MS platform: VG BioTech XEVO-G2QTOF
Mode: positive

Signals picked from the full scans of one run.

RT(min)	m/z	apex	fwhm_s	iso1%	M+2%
5.36	548.324	6.8e2	1	35	-
5.36	351.164	6.3e2	1	-	-
5.37	204.184	8.1e2	2	-	-
5.37	431.207	6.4e2	1	-	-
5.37	1104.349	6.8e2	1	49	-
5.37	158.962	7.6e2	2	-	-
5.37	127.039	7.5e2	3	-	-
5.37	470.243	7.4e2	1	-	-
5.37	591.278	7.1e2	3	-	-
5.37	441.304	1.1e3	1	-	-
5.37	468.235	1.1e3	2	-	-
5.37	1318.524	9.4e2	1	-	-
5.37	213.067	8.4e2	2	-	-
5.37	422.206	6.3e2	1	-	-
5.38	201.164	1.8e3	4	-	-
5.38	552.257	8.0e2	1	-	-
5.38	147.118	7.0e2	3	-	-
5.38	721.310	7.0e2	1	-	-
5.38	552.244	1.5e3	2	-	-
5.38	342.154	1.4e3	2	61	-
5.38	1319.539	7.5e2	2	-	-
5.38	1319.164	1.3e3	2	39	-
5.38	1319.501	1.2e3	2	33	-
5.38	1337.538	9.5e2	2	72	-
5.38	590.287	1.2e3	1	-	-
5.38	576.298	1.0e3	1	-	-
5.38	533.232	8.3e2	1	-	-
5.38	576.308	8.7e2	1	-	-
5.38	1318.168	7.8e2	2	188	-
5.39	219.175	1.3e3	4	-	-
5.39	1319.842	6.7e2	2	-	-
5.39	1105.502	6.9e2	1	-	-
5.39	769.383	1.3e3	0	-	-
5.39	1069.469	7.4e2	2	51	-
5.39	1148.424	7.0e2	3	-	-
5.40	235.169	9.2e2	3	-	-
5.40	413.210	8.6e2	1	-	-
5.40	618.258	6.7e2	2	-	-
5.40	529.190	2.1e3	4	36	-
5.40	1086.470	2.0e3	1	-	-
5.40	682.238	6.4e2	2	-	-
5.40	1313.585	1.3e3	1	-	-
5.40	344.149	1.2e3	3	22	-
5.40	551.250	7.7e2	1	-	-
5.40	425.308	6.3e2	1	-	-
5.40	483.224	1.6e3	3	29	-
5.40	1104.521	1.2e3	1	-	-
5.40	784.412	9.9e2	2	-	-
5.40	1049.434	9.6e2	1	-	-
5.40	1101.547	7.1e2	3	-	-
5.41	1351.627	1.6e3	1	-	-
5.41	1314.564	1.0e3	1	44	-
5.41	1167.448	9.3e2	1	37	-
5.41	231.050	7.5e2	4	-	-
5.41	550.205	7.3e2	2	-	-
5.41	1271.645	2.1e3	3	-	-
5.41	1147.416	1.2e3	3	-	-
5.41	1370.641	1.0e3	1	-	-
5.41	253.195	6.7e2	3	-	-
5.41	1120.562	8.5e2	2	-	-
5.41	770.409	8.4e2	1	-	-
5.41	1068.446	7.1e2	1	61	-
5.41	405.279	2.1e3	4	-	-
5.41	586.230	1.2e3	1	-	-
5.41	1313.570	1.0e3	3	103	-
5.41	1205.478	9.6e2	1	-	-
5.41	1336.599	8.3e2	1	36	-
5.41	1233.619	7.6e2	2	-	-
5.41	501.321	2.3e3	4	42	12
5.41	1049.455	1.7e3	4	-	-
5.41	1165.403	1.3e3	1	-	-
5.41	1067.487	1.1e3	1	-	-
5.41	459.308	9.1e2	2	-	-
5.41	1147.433	9.0e2	1	-	-
5.41	671.345	7.4e2	1	-	-
5.42	1251.637	2.0e3	0	55	-
5.42	1119.543	1.7e3	1	-	-
5.42	586.222	1.3e3	1	-	-
5.42	567.212	1.2e3	3	-	-
5.42	1089.516	7.5e2	1	-	-
5.42	451.247	7.1e2	1	-	-
5.42	1087.462	1.3e3	1	-	-
5.42	413.215	9.5e2	2	32	-
5.42	451.232	7.3e2	2	-	-
5.42	1453.085	6.4e2	1	-	-
5.42	255.211	1.6e3	2	-	-
5.42	1251.619	1.3e3	1	71	33
5.42	171.094	1.0e3	3	-	-
5.42	987.494	7.6e2	3	-	-
5.42	558.287	6.8e2	3	-	-
5.42	690.357	1.2e3	3	-	-
5.42	551.228	1.2e3	4	-	-
5.42	187.097	7.1e2	4	-	-
5.42	273.223	6.3e2	2	-	-
5.43	671.334	8.8e2	1	-	-
5.43	1186.440	6.8e2	1	-	-
5.43	1119.556	1.8e3	4	-	-
5.43	1335.616	1.5e3	3	61	-
5.43	710.378	6.5e2	2	-	-
5.43	435.252	1.3e3	3	-	-
5.43	483.310	8.7e2	2	-	-
5.43	784.406	7.7e2	2	-	-
5.43	1251.632	1.4e3	1	-	-
5.43	1050.463	9.6e2	4	-	-
5.43	1053.489	8.5e2	3	-	-
5.43	459.313	8.4e2	2	-	-
5.43	318.178	6.2e2	1	-	-
5.43	533.234	1.1e3	1	45	-
5.43	143.071	8.9e2	4	-	-
5.43	365.141	8.6e2	4	-	-
5.43	935.400	6.8e2	1	-	-
5.43	1206.453	6.6e2	1	-	-
5.43	988.512	6.5e2	1	-	-
5.43	1290.642	6.5e2	2	-	-
5.43	1041.543	1.6e3	9	-	-
5.43	1462.094	1.1e3	4	-	-
5.43	1371.611	9.6e2	3	-	-
5.44	425.300	1.1e3	3	-	-
5.44	1120.552	8.3e2	2	-	-
5.44	1041.530	1.3e3	1	-	-
5.44	409.170	1.1e3	2	-	-
5.44	1072.519	9.6e2	0	-	-
5.44	751.305	6.3e2	2	-	-
5.44	1068.466	1.5e3	3	-	-
5.44	1006.522	1.2e3	4	42	-
5.44	408.264	1.1e3	3	-	-
5.44	1147.431	7.5e2	2	61	-
5.44	344.152	6.3e2	1	-	-
5.44	1192.947	1.3e3	2	-	-
5.44	1335.594	9.1e2	2	-	-
5.44	283.207	6.3e2	4	-	-
5.44	1071.492	1.7e3	3	-	-
5.44	586.225	1.5e3	1	-	-
5.44	1042.540	1.1e3	5	-	-
5.44	398.135	9.9e2	5	-	-
5.44	432.223	9.4e2	1	-	-
5.45	1068.450	1.1e3	1	-	-
5.45	769.378	1.1e3	1	-	-
5.45	1023.531	1.7e3	7	-	-
5.45	1153.484	1.4e3	1	-	-
5.45	1154.473	6.3e2	2	-	-
5.45	1124.507	1.6e3	1	-	-
5.45	453.267	1.4e3	1	-	-
5.45	1041.565	6.9e2	1	-	-
5.45	453.264	1.3e3	4	-	-
5.45	1162.486	8.9e2	2	-	-
5.45	1151.444	8.6e2	3	115	-
5.45	435.254	1.3e3	3	-	-
5.45	151.076	1.3e3	8	-	-
5.45	1271.638	1.1e3	1	-	-
5.45	1161.969	1.0e3	2	-	-
5.45	1072.484	8.0e2	2	-	-
5.46	1192.946	1.8e3	4	-	-
5.46	1452.580	1.0e3	2	124	59
5.46	534.224	1.0e3	4	-	-
5.46	1106.497	1.0e3	1	-	-
5.46	409.166	8.4e2	2	-	-
5.46	1463.082	8.2e2	3	-	-
5.46	567.201	7.4e2	1	-	-
5.46	1454.095	7.3e2	2	-	-
5.46	935.410	7.6e2	3	-	-
5.46	1444.577	7.6e2	2	-	-
5.46	219.176	6.7e2	4	-	-
5.46	1167.460	1.4e3	2	-	-
5.46	1186.457	9.7e2	5	-	-
5.46	1088.486	8.0e2	2	107	-
5.46	1492.552	6.4e2	2	182	-
5.46	126.100	1.4e3	10	-	-
5.46	1049.451	1.2e3	1	-	-
5.46	443.314	1.1e3	1	-	-
5.46	1169.453	9.1e2	4	-	-
5.46	1168.439	7.8e2	3	-	-
5.46	305.249	7.5e2	3	-	-
5.46	1193.450	1.5e3	7	22	-
5.46	107.086	1.2e3	8	-	-
5.46	1453.100	9.9e2	1	-	-
5.46	1193.971	7.4e2	1	-	-
5.46	311.200	7.1e2	1	-	-
5.46	1186.433	7.0e2	2	-	-
5.46	1270.610	6.9e2	1	-	-
5.46	143.073	6.2e2	1	-	-
5.47	1068.469	1.7e3	1	-	-
5.47	1202.957	1.2e3	4	-	-
5.47	1289.652	9.0e2	1	-	-
5.47	1153.972	6.2e2	2	-	-
5.47	281.155	1.0e3	6	-	-
5.47	171.092	1.0e3	6	-	-
5.47	1152.489	9.3e2	2	-	-
5.47	432.230	7.9e2	2	-	-
5.47	1005.517	1.9e3	4	-	-
5.47	1162.491	7.7e2	1	-	-
5.47	1192.449	1.3e3	6	-	-
5.47	255.213	1.2e3	4	-	-
5.47	1493.563	1.1e3	1	-	-
5.47	1151.475	6.8e2	1	-	-
5.47	1288.688	6.4e2	1	-	-
5.47	1201.954	2.0e3	7	-	-
5.47	1152.971	1.3e3	6	-	-
5.47	501.323	9.8e2	1	-	-
5.47	1193.949	9.3e2	4	-	-
5.47	365.145	6.4e2	1	-	-
5.47	988.507	6.3e2	2	-	-
5.48	1124.509	1.6e3	2	-	-
5.48	1269.627	1.5e3	2	-	-
5.48	652.239	1.2e3	2	50	-
5.48	451.243	8.3e2	3	-	-
5.48	567.203	7.3e2	1	-	-
5.48	1206.448	6.6e2	2	-	-
5.48	318.182	6.4e2	2	-	-
5.48	281.151	9.9e2	1	-	-
5.48	1461.575	8.4e2	2	117	-
5.48	453.269	6.5e2	1	-	-
5.48	1185.445	2.2e3	6	-	-
5.48	1152.464	1.4e3	3	92	-
5.48	1161.979	1.2e3	1	-	-
5.48	1068.446	1.0e3	1	-	-
5.48	1493.050	9.2e2	1	-	-
5.48	1192.970	8.8e2	1	-	-
5.48	1119.535	7.3e2	1	-	-
5.48	1153.954	6.7e2	0	-	-
5.48	768.379	9.8e2	1	-	-
5.48	1197.487	8.9e2	3	-	-
5.48	1462.605	6.8e2	1	-	-
5.48	1192.431	1.2e3	1	-	-
5.49	1161.993	6.9e2	1	-	-
5.49	593.296	1.7e3	3	-	-
5.49	1005.504	1.3e3	1	75	-
5.49	1161.476	1.1e3	3	-	-
5.49	1196.979	7.2e2	3	116	-
5.49	1088.503	6.6e2	1	-	-
5.49	1152.441	6.4e2	1	-	-
5.49	1119.568	6.4e2	1	-	-
5.49	1152.481	9.7e2	1	-	-
5.49	1194.563	9.6e2	1	-	-
5.49	549.203	8.6e2	1	-	-
5.49	1153.451	7.7e2	1	-	-
5.49	1349.636	7.4e2	1	-	-
5.49	453.264	7.3e2	1	-	-
5.49	451.246	6.6e2	1	-	-
5.49	1183.953	6.5e2	3	-	-
5.49	443.314	1.9e3	3	-	-
5.49	567.212	1.1e3	3	-	-
5.49	1453.076	1.0e3	3	-	-
5.49	1193.428	8.4e2	1	-	-
5.49	935.398	6.7e2	3	-	-
5.49	737.311	6.5e2	1	-	-
5.49	529.189	1.5e3	5	-	-
5.49	1162.471	8.7e2	1	-	-
5.49	127.039	6.3e2	4	-	-
5.49	1287.621	6.2e2	2	-	-
5.50	576.289	7.1e2	2	-	-
5.50	432.232	6.5e2	1	-	-
5.50	1068.478	1.4e3	2	-	-
5.50	407.295	1.3e3	2	-	-
5.50	285.220	8.4e2	2	-	-
5.50	1368.651	7.4e2	1	-	-
5.50	1031.525	6.8e2	1	-	-
5.50	1168.421	7.8e2	1	41	-
5.50	1267.635	7.4e2	1	-	-
5.50	205.072	6.5e2	3	-	-
5.50	1350.568	6.4e2	1	-	-
5.50	425.304	1.7e3	3	27	-
5.50	406.204	1.3e3	3	-	-
5.50	1205.420	8.6e2	1	-	-
5.50	1183.934	6.8e2	3	-	-
5.50	1193.934	6.5e2	2	-	-
5.50	1193.552	1.9e3	3	-	-
5.50	1161.981	1.1e3	2	-	-
5.50	1268.610	6.3e2	1	-	-
5.51	1031.494	7.1e2	2	58	-
5.51	1285.632	1.5e3	1	-	-
5.51	1087.492	1.3e3	1	-	-
5.51	1349.618	8.6e2	1	-	-
5.51	1462.064	7.7e2	1	-	-
5.51	1349.563	6.8e2	2	-	-
5.51	1347.580	1.8e3	2	-	-
5.51	215.180	1.3e3	4	-	-
5.51	1494.062	9.2e2	5	-	-
5.51	987.501	6.5e2	1	-	-
5.51	1193.968	7.6e2	1	-	-
5.51	1201.988	6.5e2	1	-	-
5.51	583.153	6.3e2	0	-	-
5.51	548.204	1.5e3	5	-	-
5.51	1286.630	8.9e2	2	-	-
5.51	1462.586	7.9e2	2	-	-
5.51	1267.593	7.2e2	1	-	-
5.51	1366.550	7.0e2	2	-	-
5.51	1162.487	6.9e2	1	-	-
5.51	1087.479	2.0e3	2	-	-
5.51	1104.514	1.8e3	2	-	-
5.51	1267.620	1.3e3	2	80	-
5.51	1348.585	1.2e3	3	-	-
5.52	1453.091	9.2e2	1	-	-
5.52	451.240	7.6e2	2	-	-
5.52	487.260	1.9e3	5	-	-
5.52	548.214	1.1e3	3	-	-
5.52	707.377	8.4e2	1	-	-
5.52	344.150	7.0e2	2	-	-
5.52	1107.509	6.6e2	2	-	-
5.52	549.202	6.3e2	1	-	-
5.52	215.179	1.1e3	1	-	-
5.52	1152.474	9.2e2	1	-	-
5.52	281.158	8.7e2	3	-	-
5.52	151.079	6.4e2	0	-	-
5.52	267.210	6.3e2	2	-	-
5.52	1166.454	1.8e3	1	-	-
5.52	421.274	1.4e3	3	-	-
5.52	1068.463	9.7e2	4	-	-
5.52	1162.472	8.9e2	3	-	-
5.52	1069.480	7.1e2	2	36	-
5.52	431.222	2.1e3	5	-	-
5.52	285.223	9.9e2	5	-	-
5.52	450.244	9.9e2	1	-	-
5.52	407.288	7.6e2	1	-	-
5.52	233.190	6.7e2	5	-	-
5.52	639.191	6.3e2	3	-	-
5.53	1202.954	1.0e3	2	25	-
5.53	618.257	8.1e2	2	-	-
5.53	1205.440	1.5e3	1	-	-
5.53	548.193	1.1e3	1	-	-
5.53	1368.624	6.3e2	0	-	-
5.53	529.183	9.7e2	1	-	-
5.53	1462.603	7.8e2	1	-	-
5.53	706.346	1.2e3	2	-	-
5.53	1192.926	8.4e2	1	-	-
5.53	255.210	6.6e2	1	-	-
5.54	707.361	8.8e2	1	-	-
5.54	1106.487	7.8e2	1	-	-
5.54	1006.506	6.6e2	2	-	-
5.54	1124.497	1.2e3	3	-	-
5.54	1041.521	8.6e2	1	-	-
5.54	1453.078	7.6e2	2	-	-
5.54	1494.047	6.8e2	2	-	-
5.54	529.191	1.2e3	2	-	-
5.54	1152.964	8.9e2	2	-	-
5.54	567.212	7.3e2	1	-	-
5.54	1193.943	7.0e2	1	-	-
5.54	1348.556	7.0e2	1	-	-
5.54	586.241	7.7e2	1	-	-
5.54	1161.474	7.3e2	3	116	-
5.54	1167.445	1.1e3	1	-	-
5.54	421.279	7.7e2	1	-	-
5.55	1462.106	7.0e2	1	-	-
5.55	1462.591	6.9e2	2	-	-
5.55	575.278	7.1e2	1	-	-
5.55	281.153	7.7e2	1	-	-
5.55	1106.496	6.7e2	2	-	-
5.55	1067.476	9.2e2	1	-	-
5.55	1161.982	9.0e2	1	-	-
5.55	618.248	6.6e2	1	-	-
5.55	556.272	1.1e3	2	-	-
5.55	1167.425	8.8e2	2	68	-
5.55	567.221	7.5e2	2	-	-
5.55	1462.080	7.4e2	1	-	-
5.56	1087.483	1.4e3	2	44	-
5.56	221.188	6.6e2	2	-	-
5.56	1192.451	6.5e2	1	-	-
5.56	317.175	1.4e3	3	-	-
5.56	1152.975	8.1e2	2	-	-
5.56	1185.466	7.1e2	1	-	-
5.56	469.250	1.4e3	1	-	-
5.56	275.205	7.5e2	1	-	-
5.56	1085.450	1.6e3	1	-	-
5.56	505.264	8.6e2	1	-	-
5.56	719.323	7.5e2	2	62	-
5.56	281.152	6.8e2	3	-	-
5.56	1184.424	1.2e3	1	99	-
5.56	1367.593	7.7e2	1	45	-
5.56	1365.589	6.6e2	1	-	-
5.57	529.186	9.8e2	1	-	-
5.57	450.245	9.7e2	1	-	-
5.57	1023.523	7.0e2	3	-	-
5.57	171.095	8.1e2	1	-	-
5.57	221.191	7.5e2	2	-	-
5.57	1069.470	6.7e2	3	48	-
5.57	1104.468	1.3e3	1	-	-
5.57	1201.956	7.5e2	1	-	-
5.58	470.258	6.8e2	1	-	-
5.58	275.201	1.4e3	2	-	-
5.58	451.243	1.6e3	2	-	-
5.58	439.285	1.2e3	3	-	-
5.58	233.193	7.6e2	2	-	-
5.59	586.217	8.1e2	0	-	-
5.59	1183.449	1.3e3	1	45	-
5.59	1104.498	1.0e3	1	-	-
5.60	639.189	6.8e2	3	-	-
5.60	505.265	6.3e2	2	-	-
5.60	661.407	1.1e3	1	-	-
5.60	643.268	1.0e3	1	-	-
5.60	283.170	7.3e2	3	-	-
5.60	275.204	6.2e2	1	-	-
5.60	547.209	1.5e3	1	-	-
5.60	665.299	1.3e3	3	-	-
5.60	469.262	1.2e3	1	49	-
5.60	595.251	6.6e2	1	-	-
5.60	661.388	1.1e3	3	-	-
5.61	625.256	2.3e3	3	35	11
5.61	317.172	8.1e2	1	-	-
5.61	147.118	6.9e2	3	-	-
5.62	469.252	1.5e3	2	-	-
